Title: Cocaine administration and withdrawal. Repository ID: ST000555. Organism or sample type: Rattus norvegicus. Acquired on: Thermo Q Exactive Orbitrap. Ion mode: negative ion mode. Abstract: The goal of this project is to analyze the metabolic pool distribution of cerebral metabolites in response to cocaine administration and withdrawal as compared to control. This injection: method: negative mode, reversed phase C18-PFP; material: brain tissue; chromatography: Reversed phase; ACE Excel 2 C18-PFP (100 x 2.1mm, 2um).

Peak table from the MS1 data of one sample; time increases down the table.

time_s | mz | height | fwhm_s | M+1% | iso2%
36 | 163.1 | 6.2e3 | 4 | - | -
36 | 213.1 | 5.6e3 | 2 | - | -
36 | 430.1 | 3.8e4 | 2 | - | -
36 | 616.6 | 3.2e4 | 2 | 61 | -
36 | 715.8 | 3.2e4 | 2 | - | -
36 | 175.0 | 2.8e4 | 2 | - | -
36 | 593.0 | 2.3e4 | 2 | - | -
36 | 549.8 | 1.9e4 | 6 | - | -
36 | 856.0 | 1.7e4 | 2 | 67 | -
36 | 955.6 | 9.3e3 | 2 | - | -
36 | 669.9 | 9.1e3 | 2 | - | -
36 | 691.8 | 8.8e3 | 2 | - | -
36 | 844.8 | 8.1e3 | 3 | - | -
36 | 698.6 | 7.6e3 | 2 | - | -
36 | 241.1 | 3.4e4 | 2 | - | -
36 | 842.9 | 3.0e4 | 2 | - | -
36 | 524.8 | 2.9e4 | 1 | - | -
36 | 405.9 | 2.8e4 | 6 | - | -
36 | 756.9 | 2.1e4 | 3 | - | -
36 | 711.9 | 1.9e4 | 2 | - | -
36 | 701.9 | 1.6e4 | 3 | - | -
36 | 778.8 | 1.2e4 | 3 | - | -
36 | 613.1 | 1.2e4 | 2 | - | -
36 | 789.9 | 1.1e4 | 2 | - | -
36 | 772.0 | 1.1e4 | 2 | - | -
36 | 710.9 | 9.3e3 | 2 | - | -
36 | 756.1 | 9.1e3 | 2 | - | -
36 | 111.1 | 7.9e3 | 2 | - | -
36 | 871.0 | 7.6e3 | 2 | - | -
36 | 609.2 | 5.7e3 | 2 | - | -
36 | 975.8 | 5.6e3 | 2 | - | -
37 | 160.1 | 3.8e4 | 2 | - | -
37 | 652.9 | 3.5e4 | 4 | - | -
37 | 154.1 | 3.3e4 | 2 | - | -
37 | 610.8 | 3.3e4 | 3 | - | -
37 | 455.9 | 2.2e4 | 5 | - | -
37 | 565.0 | 2.2e4 | 5 | - | -
37 | 484.0 | 2.1e4 | 4 | - | -
37 | 842.1 | 1.9e4 | 3 | - | -
37 | 885.0 | 1.4e4 | 3 | - | -
37 | 623.0 | 1.1e4 | 2 | - | -
37 | 894.9 | 1.0e4 | 3 | - | -
37 | 764.9 | 1.0e4 | 2 | - | -
37 | 754.0 | 1.0e4 | 2 | - | -
37 | 963.9 | 1.0e4 | 2 | - | -
37 | 625.8 | 9.8e3 | 1 | - | -
37 | 947.9 | 8.8e3 | 2 | - | -
37 | 997.1 | 7.9e3 | 2 | - | -
37 | 276.2 | 7.9e3 | 2 | - | -
37 | 624.8 | 7.9e3 | 2 | - | -
37 | 162.1 | 7.8e3 | 2 | - | -
37 | 114.0 | 7.0e3 | 2 | - | -
37 | 228.2 | 6.4e3 | 2 | - | -
37 | 220.1 | 3.7e4 | 2 | - | -
37 | 365.0 | 3.4e4 | 2 | - | -
37 | 656.8 | 3.3e4 | 4 | 37 | -
37 | 302.0 | 2.7e4 | 5 | - | -
37 | 159.0 | 2.1e4 | 2 | - | -
37 | 453.9 | 1.9e4 | 3 | - | -
37 | 694.8 | 1.1e4 | 2 | - | -
37 | 191.1 | 7.3e3 | 2 | - | -
38 | 253.1 | 1.0e4 | 3 | - | -
38 | 271.1 | 3.9e4 | 3 | - | -
38 | 339.0 | 2.3e4 | 5 | - | -
38 | 407.0 | 2.1e4 | 5 | - | -
38 | 705.7 | 1.7e4 | 6 | - | -
38 | 556.0 | 1.6e4 | 1 | - | -
38 | 616.2 | 1.5e4 | 4 | - | -
38 | 807.0 | 3.5e4 | 2 | - | -
38 | 819.7 | 3.2e4 | 2 | - | -
38 | 812.8 | 3.2e4 | 4 | 69 | -
38 | 962.9 | 3.1e4 | 3 | - | -
38 | 407.8 | 3.1e4 | 2 | - | -
38 | 560.8 | 3.1e4 | 4 | - | -
38 | 228.9 | 3.1e4 | 2 | - | -
38 | 208.0 | 3.1e4 | 4 | - | -
38 | 545.9 | 3.0e4 | 3 | - | -
38 | 643.9 | 2.9e4 | 3 | - | -
38 | 631.3 | 2.9e4 | 5 | - | -
38 | 749.0 | 2.9e4 | 3 | - | -
38 | 205.0 | 2.9e4 | 2 | - | -
38 | 517.1 | 2.8e4 | 5 | - | -
38 | 288.1 | 2.7e4 | 3 | - | -
38 | 649.8 | 2.7e4 | 4 | - | -
38 | 613.9 | 2.7e4 | 5 | - | -
38 | 941.7 | 2.6e4 | 4 | - | -
38 | 727.8 | 2.6e4 | 3 | - | -
38 | 734.8 | 2.6e4 | 4 | - | -
38 | 482.2 | 2.6e4 | 4 | - | -
38 | 377.0 | 2.5e4 | 4 | - | -
38 | 370.9 | 2.5e4 | 3 | - | -
38 | 451.0 | 2.5e4 | 4 | - | -
38 | 126.1 | 2.5e4 | 2 | - | -
38 | 771.0 | 2.5e4 | 2 | - | -
38 | 272.1 | 2.5e4 | 4 | - | -
38 | 513.9 | 2.5e4 | 3 | - | -
38 | 964.5 | 2.4e4 | 3 | - | -
38 | 803.8 | 2.4e4 | 4 | - | -
38 | 919.9 | 2.4e4 | 3 | - | -
38 | 273.0 | 2.4e4 | 2 | - | -
